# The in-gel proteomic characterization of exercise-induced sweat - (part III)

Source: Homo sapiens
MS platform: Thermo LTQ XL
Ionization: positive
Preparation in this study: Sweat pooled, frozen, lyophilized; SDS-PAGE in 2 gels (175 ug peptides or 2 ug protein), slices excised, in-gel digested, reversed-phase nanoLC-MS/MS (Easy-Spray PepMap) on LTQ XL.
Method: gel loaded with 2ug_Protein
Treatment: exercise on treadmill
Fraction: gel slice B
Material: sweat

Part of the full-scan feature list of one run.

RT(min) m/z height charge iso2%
33.74 752.365 5.1e3 - -
33.74 1052.492 4.2e3 - -
33.74 702.833 3.6e3 - -
33.88 924.869 1.4e4 - -
33.88 598.942 1.2e4 3 -
33.88 679.818 1.1e4 2 -
33.88 928.373 9.1e3 - -
33.88 1105.464 9.1e3 - -
33.88 1052.159 6.2e3 - -
33.88 888.338 4.1e3 - -
34.00 749.370 8.3e3 - -
34.00 656.375 2.6e3 - -
34.14 692.849 1.4e4 - -
34.14 556.878 5.7e3 - -
34.14 557.078 5.1e3 - -
34.14 695.845 4.2e3 - -
34.14 670.074 2.4e3 - -
34.28 556.477 6.2e3 - -
34.28 428.891 4.5e3 - -
34.28 550.468 2.8e3 - -
34.41 772.730 8.9e3 - -
34.41 708.843 8.8e3 - -
34.41 451.088 6.7e3 - -
34.41 671.327 5.5e3 - -
34.41 637.831 5.1e3 - -
34.41 840.868 4.1e3 - -
34.41 593.157 3.9e3 - -
34.41 393.296 3.9e3 - -
34.55 967.009 6.5e3 - -
34.55 523.031 3.5e3 - -
34.68 468.229 9.6e3 - -
34.68 658.319 9.1e3 - -
34.68 1110.584 7.4e3 - -
34.68 512.263 7.3e3 - -
34.68 1023.016 6.5e3 1 -
34.68 495.255 5.6e3 - -
34.68 771.401 5.5e3 - -
34.68 581.276 5.3e3 - -
34.68 864.417 5.1e3 - -
34.68 550.667 5.0e3 - -
34.68 372.319 4.3e3 - -
34.68 432.711 3.7e3 - -
34.68 539.663 2.7e3 - -
34.68 613.300 2.5e3 - -
34.82 575.310 3.9e3 - -
34.96 490.287 3.9e3 - -
34.96 702.396 3.7e3 - -
34.96 890.406 2.9e3 - -
35.09 665.345 5.1e3 - -
35.09 1126.030 3.2e3 - -
35.09 642.790 2.6e3 - -
35.23 703.741 1.9e4 - -
35.23 767.729 1.6e4 - -
35.23 703.140 6.1e3 - -
35.37 981.959 1.0e4 - -
35.37 905.444 7.9e3 - -
35.37 688.334 6.4e3 - -
35.37 788.371 5.6e3 - -
35.37 820.473 2.8e3 - -
35.51 1047.496 1.0e4 - -
35.51 587.325 9.5e3 - -
35.51 653.354 8.7e3 - -
35.51 474.241 6.8e3 - -
35.51 921.483 4.3e3 - -
35.51 563.074 4.2e3 - -
35.51 805.407 4.0e3 - -
35.51 539.463 3.4e3 - -
35.65 991.778 1.4e4 - -
35.65 923.471 8.2e3 - -
35.65 929.432 4.8e3 3 -
35.79 760.169 1.0e4 - -
35.79 991.109 7.5e3 - -
35.79 965.482 5.0e3 - -
35.79 730.385 3.5e3 - -
35.92 1047.828 7.9e3 - -
35.92 1013.985 7.7e3 2 -
35.92 800.344 6.0e3 - -
35.92 667.571 4.8e3 - -
35.92 578.126 4.4e3 - -
36.05 757.912 9.9e3 2 -
36.05 674.078 6.8e3 - -
36.05 550.668 4.1e3 - -
36.18 789.834 4.2e3 - -
36.32 763.173 1.0e4 - -
36.32 903.433 7.5e3 2 -
36.32 642.288 5.6e3 - -
36.32 651.322 3.7e3 - -
36.32 358.065 3.0e3 - -
36.46 693.377 1.5e4 - -
36.46 628.709 8.3e3 - -
36.46 625.807 4.3e3 - -
36.60 726.347 1.9e4 3 -
36.60 768.060 1.4e4 - -
36.60 883.409 9.4e3 - -
36.60 882.404 8.1e3 - -
36.75 947.787 1.1e4 - -
36.75 754.013 8.8e3 3 -
36.75 1228.180 6.9e3 - -
36.89 951.497 8.6e3 - -
36.89 806.905 6.8e3 - -
36.89 849.729 4.4e3 - -
36.89 761.391 3.8e3 - -
37.16 734.348 5.3e3 - -
37.16 630.499 4.9e3 - -
37.16 905.348 3.6e3 - -
37.30 635.376 3.3e3 - -
37.43 757.833 1.6e4 - -
37.57 853.406 7.2e3 - -
37.57 878.671 5.4e3 - -
37.57 771.403 4.4e3 - -
37.57 888.904 4.3e3 - -
37.71 763.397 1.2e4 - -
37.71 760.169 8.5e3 - -
37.71 722.949 4.5e3 - -
37.86 1143.090 1.7e4 - -
37.86 389.181 4.1e3 - -
38.00 628.508 1.3e4 - -
38.00 625.305 9.1e3 - -
38.00 561.287 6.4e3 - -
38.00 1177.586 5.8e3 - -
38.28 1094.494 9.0e3 - -
38.28 992.860 7.1e3 - -
38.28 628.108 6.3e3 - -
38.28 975.519 5.7e3 - -
38.55 838.425 1.5e4 - -
38.55 970.860 1.4e4 - -
38.55 801.763 1.0e4 - -
38.55 390.187 8.4e3 - -
38.55 734.351 7.5e3 - -
38.69 910.993 8.6e3 - -
38.84 631.099 1.0e4 - -
38.84 739.378 8.8e3 - -
38.84 905.347 6.5e3 - -
38.98 962.660 1.5e4 - -
38.98 728.997 1.5e4 - -
38.98 677.854 1.5e4 - -
38.98 1112.073 1.2e4 - -
38.98 670.926 8.9e3 - -
39.12 793.732 1.2e4 - -
39.12 959.060 9.8e3 - -
39.12 489.952 9.5e3 - -
39.26 1204.826 1.8e4 - -
39.26 630.699 1.7e4 - -
39.26 667.072 1.5e4 - -
39.26 702.833 1.4e4 - -
39.26 701.351 1.2e4 - -
39.26 788.122 1.1e4 - -
39.26 674.329 1.1e4 - -
39.41 998.454 1.8e4 - -
39.41 755.748 1.7e4 - -
39.41 703.084 1.7e4 - -
39.41 661.846 1.7e4 - -
39.41 756.349 1.6e4 - -
39.41 688.333 1.6e4 - -
39.41 784.368 1.5e4 - -
39.41 878.921 1.5e4 - -
39.41 785.636 1.4e4 - -
39.41 785.381 1.4e4 - -
39.41 1206.079 1.3e4 - -
39.41 850.411 1.3e4 - -
39.41 773.447 1.1e4 - -
39.41 653.339 9.2e3 - -
39.54 970.660 1.8e4 - -
39.54 589.296 1.8e4 - -
39.54 1017.507 1.8e4 - -
39.54 674.078 1.5e4 - -
39.54 833.894 1.5e4 - -
39.54 628.308 1.4e4 - -
39.54 703.540 1.3e4 - -
39.54 968.456 1.3e4 - -
39.54 556.677 1.3e4 - -
39.54 853.407 1.2e4 - -
39.54 967.460 1.1e4 - -
39.68 762.771 1.9e4 - -
39.68 850.207 1.7e4 - -
39.68 630.899 1.7e4 - -
39.68 968.258 1.7e4 - -
39.68 844.913 1.5e4 - -
39.68 637.046 1.4e4 - -
39.68 878.670 1.4e4 2 -
39.68 995.660 1.3e4 - -
39.68 823.447 1.1e4 - -
39.68 850.007 9.6e3 - -
39.68 687.834 9.3e3 - -
39.81 1003.037 1.3e4 - -
39.81 666.570 1.3e4 - -
39.95 1201.824 1.9e4 - -
39.95 762.972 1.5e4 - -
39.95 658.319 1.5e4 - -
39.95 642.387 1.4e4 - -
40.09 798.410 1.8e4 - -
40.09 561.285 1.6e4 - -
40.09 935.452 1.6e4 - -
40.09 667.321 1.4e4 - -
40.09 763.171 1.4e4 - -
40.09 637.982 1.3e4 - -
40.09 902.933 1.1e4 - -
40.23 736.704 1.9e4 3 -
40.23 496.263 1.8e4 - -
40.23 958.256 1.6e4 - -
40.23 516.313 1.5e4 - -
40.23 664.340 1.3e4 - -
40.23 1291.626 9.9e3 - -
40.37 390.187 1.8e4 - -
40.37 959.149 1.8e4 3 -
40.37 891.441 1.7e4 - -
40.37 960.151 1.5e4 - -
40.37 920.485 1.5e4 - -
40.37 1201.321 1.5e4 1 -
40.37 646.316 1.4e4 - -
40.37 730.384 9.7e3 - -
40.51 1234.603 1.9e4 - -
40.51 1177.587 1.8e4 1 -
40.51 439.721 1.6e4 - -
40.51 774.868 1.5e4 2 -
40.51 403.230 1.4e4 - -
40.51 666.283 1.3e4 - -
40.51 850.440 1.2e4 - -
40.65 772.944 1.6e4 - -
40.65 756.350 1.6e4 - -
40.65 828.686 1.6e4 - -
40.65 748.052 1.2e4 - -
40.65 437.214 1.2e4 - -
40.65 417.244 1.1e4 - -
40.78 944.022 1.5e4 2 -
40.78 1017.169 1.2e4 - -
40.78 997.981 1.0e4 - -
40.92 753.358 1.8e4 3 -
40.92 805.456 1.8e4 - -
40.92 1109.919 1.6e4 - -
40.92 530.329 1.6e4 - -
40.92 823.445 1.5e4 - -
40.92 674.351 1.2e4 - -
40.92 830.693 1.0e4 - -
41.06 834.084 1.7e4 - -
41.06 465.281 1.6e4 - -
41.06 1138.034 1.2e4 - -
41.20 1137.287 1.7e4 - -
41.20 997.453 1.3e4 - -
41.34 954.137 1.7e4 - -
41.34 692.348 1.6e4 - -
41.48 690.357 1.8e4 - -
41.48 1046.828 1.5e4 3 -
41.48 909.491 1.3e4 - -
41.48 676.375 1.1e4 - -
41.48 665.328 1.1e4 3 -
41.62 939.003 1.9e4 - -
41.62 986.980 1.8e4 - -
41.62 891.107 1.8e4 - -
41.62 968.058 1.7e4 - -
41.62 1095.514 1.5e4 - -
41.76 738.879 1.9e4 - -
41.76 672.321 1.8e4 - -
41.76 652.344 1.7e4 - -
41.76 1104.058 1.7e4 - -
41.76 653.017 1.6e4 - -
41.76 1036.967 1.6e4 - -
41.76 1024.061 1.5e4 - -
41.76 1003.558 1.3e4 - -
41.76 868.427 1.2e4 - -
41.76 763.399 1.0e4 - -
41.90 1042.511 1.8e4 - -
41.90 1079.556 1.7e4 - -
41.90 914.396 1.7e4 - -
41.90 789.059 1.4e4 - -
41.90 792.265 1.3e4 - -
41.90 922.815 1.1e4 - -
42.04 1032.213 1.9e4 3 -
42.04 1083.499 1.7e4 2 -
42.04 868.103 1.6e4 - -
42.04 598.942 1.1e4 - -
42.04 915.472 8.7e3 - -
42.18 652.365 1.6e4 - -
42.18 447.255 1.5e4 - -
42.18 804.404 1.5e4 - -
42.18 371.315 1.5e4 - -
42.18 840.440 1.5e4 - -
42.18 1159.879 1.1e4 - -
42.18 730.901 9.7e3 - -
42.32 1097.007 1.5e4 - -
42.32 905.348 1.5e4 - -
42.32 935.501 1.3e4 - -
42.32 924.437 1.0e4 3 -
42.46 1079.056 1.9e4 - -
42.46 628.353 1.4e4 - -
42.46 726.013 1.3e4 3 -
42.60 1086.024 1.9e4 2 -
42.60 942.456 1.4e4 - -
42.60 929.960 1.4e4 - -
42.60 914.141 1.4e4 - -
42.60 1435.618 1.3e4 - -
42.60 1058.016 1.3e4 - -
42.60 940.489 9.7e3 - -
42.60 577.126 8.1e3 - -
42.60 1365.697 7.2e3 - -
42.74 962.466 1.6e4 - -
42.74 887.504 1.5e4 - -
42.74 1007.010 1.4e4 - -
42.74 1438.867 1.4e4 - -
42.74 1160.211 1.3e4 - -
42.74 430.087 1.3e4 - -
42.74 871.418 1.0e4 - -
42.74 920.393 9.6e3 - -
42.74 753.691 7.7e3 - -
42.87 1090.012 1.4e4 - -
42.87 755.748 1.1e4 - -
43.01 806.124 1.1e4 - -
43.01 1013.988 9.3e3 - -
43.01 1058.516 9.2e3 - -
43.15 1082.514 1.4e4 - -
43.15 740.874 1.3e4 - -
43.15 1112.063 1.1e4 - -
43.15 1234.612 9.1e3 - -
43.29 1247.580 1.6e4 - -
43.29 1008.016 1.0e4 - -
43.29 913.805 9.9e3 - -
43.57 1435.367 1.1e4 - -
43.71 803.396 1.8e4 - -
43.71 678.866 1.7e4 2 -
43.86 357.066 1.2e4 - -
44.00 360.027 7.0e3 - -
44.13 901.262 9.3e3 - -
44.26 1217.028 1.6e4 - -
44.26 769.323 1.5e4 - -
44.40 903.065 1.4e4 - -
44.80 1138.236 1.5e4 - -
45.47 987.932 1.9e4 - -
45.47 907.670 1.9e4 - -
45.47 904.263 1.8e4 - -
45.47 1182.608 1.6e4 - -
45.61 1201.686 1.7e4 - -
46.03 797.988 1.6e4 - -
46.16 1122.974 1.8e4 - -
46.29 819.470 1.6e4 - -
46.29 1201.680 1.5e4 - -
46.42 1135.582 1.7e4 - -
46.42 1291.630 1.6e4 - -
46.56 371.101 1.9e4 - -
46.56 1357.859 1.8e4 - -
46.56 1092.827 1.7e4 - -
46.70 949.824 1.9e4 - -
46.83 1220.622 1.8e4 - -
46.97 711.339 1.7e4 - -
47.23 935.480 1.8e4 - -
47.23 503.107 1.5e4 - -
47.91 961.095 1.7e4 - -
47.91 1123.970 1.6e4 - -
47.91 1092.573 1.5e4 - -
48.05 1104.168 1.9e4 - -
48.05 934.145 1.9e4 3 -
48.05 1064.066 1.0e4 - -
48.18 929.482 1.9e4 - -
48.18 1167.104 1.7e4 - -
48.18 830.764 1.5e4 - -
48.44 1395.966 1.3e4 - -
48.44 1347.065 1.1e4 - -
48.58 1354.262 1.7e4 - -
48.58 1124.382 1.5e4 - -
48.58 813.900 1.4e4 - -
48.72 1297.307 1.8e4 - -
48.98 1144.244 1.3e4 - -
48.98 371.315 1.2e4 - -
49.12 1051.150 1.9e4 - -
49.12 1354.660 1.9e4 - -
49.12 1124.579 1.5e4 - -
49.12 1108.571 1.3e4 - -
49.26 1585.204 1.5e4 - -
49.26 944.492 1.3e4 - -
49.26 1038.340 1.1e4 - -
49.40 1060.551 1.5e4 - -
49.40 1038.546 1.3e4 - -
49.40 929.649 1.1e4 - -
49.68 1135.988 1.8e4 - -
49.68 366.139 1.6e4 - -
49.68 1589.645 1.2e4 - -
49.82 1588.317 1.4e4 - -
49.97 1044.944 1.8e4 - -
49.97 1337.669 1.6e4 - -
49.97 1417.014 1.4e4 - -
49.97 1429.881 1.2e4 - -
49.97 1589.984 1.1e4 - -
50.11 1119.973 1.7e4 - -
50.25 1583.642 1.3e4 - -
50.25 1583.540 8.9e3 - -
50.39 894.476 1.7e4 - -
50.39 1588.204 1.4e4 - -
50.53 933.881 1.5e4 - -
50.53 910.727 1.1e4 - -
50.67 1261.222 1.5e4 - -
50.67 1201.872 1.4e4 - -
50.67 1236.614 1.3e4 - -
50.81 445.119 1.6e4 - -
50.81 1275.288 1.1e4 - -
50.81 1168.347 1.0e4 - -
50.95 1275.957 1.9e4 - -
50.95 1139.082 1.4e4 - -
50.95 1027.194 1.4e4 - -
50.95 1417.344 1.3e4 - -
50.95 1335.824 8.1e3 - -
51.09 1210.955 6.7e3 - -
